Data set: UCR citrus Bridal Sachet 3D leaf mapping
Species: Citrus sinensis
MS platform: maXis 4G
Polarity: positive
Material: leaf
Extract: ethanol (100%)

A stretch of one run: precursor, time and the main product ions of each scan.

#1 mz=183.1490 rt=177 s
90.944 14
106.942 6
108.952 5
113.963 8
123.041 5
152.949 5
156.137 100
157.141 6
159.969 17
183.151 68

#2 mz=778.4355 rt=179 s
194.127 6
207.071 5
237.141 14
308.177 5
309.190 6
336.060 6
447.092 5
552.313 5
568.241 8
778.433 100

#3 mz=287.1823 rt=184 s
95.081 6
98.972 10
100.080 6
138.094 5
162.096 5
191.026 9
215.094 7
231.956 7
259.084 7
287.184 100

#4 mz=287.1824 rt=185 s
132.965 7
182.986 6
204.058 3
262.874 4
265.045 6
270.127 13
287.184 100

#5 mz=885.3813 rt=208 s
87.052 10
137.022 10
138.074 10
185.090 22
209.100 9
286.119 10
330.149 19
756.006 11
798.298 9
885.381 100

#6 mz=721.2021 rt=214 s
175.040 11
207.065 100
208.068 13
315.053 9
316.056 14
343.004 7
411.161 7
433.460 7
494.047 8
576.179 7

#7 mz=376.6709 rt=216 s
199.092 9
234.075 9
242.953 7
250.093 12
295.121 9
321.140 9
354.659 54
355.156 9
362.665 8
376.671 100

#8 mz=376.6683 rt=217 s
154.046 10
215.147 13
258.114 9
306.143 10
327.156 13
354.658 10
355.657 9
362.685 9
370.166 11
376.671 100

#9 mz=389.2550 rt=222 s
167.059 6
185.141 7
223.034 6
285.086 6
287.056 8
339.115 6
360.249 7
377.104 6
387.235 25
389.252 100

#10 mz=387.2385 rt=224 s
84.040 6
84.958 8
140.998 8
160.036 5
185.997 7
248.970 8
282.055 5
288.099 7
357.053 6
387.239 100

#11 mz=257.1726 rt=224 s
112.078 7
121.106 7
149.009 8
166.942 10
189.084 12
191.025 8
203.110 9
231.978 8
232.926 7
257.173 100

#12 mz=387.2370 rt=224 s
95.081 7
152.056 6
171.025 6
233.090 7
337.886 8
341.121 7
356.908 8
368.254 7
385.234 7
387.237 100
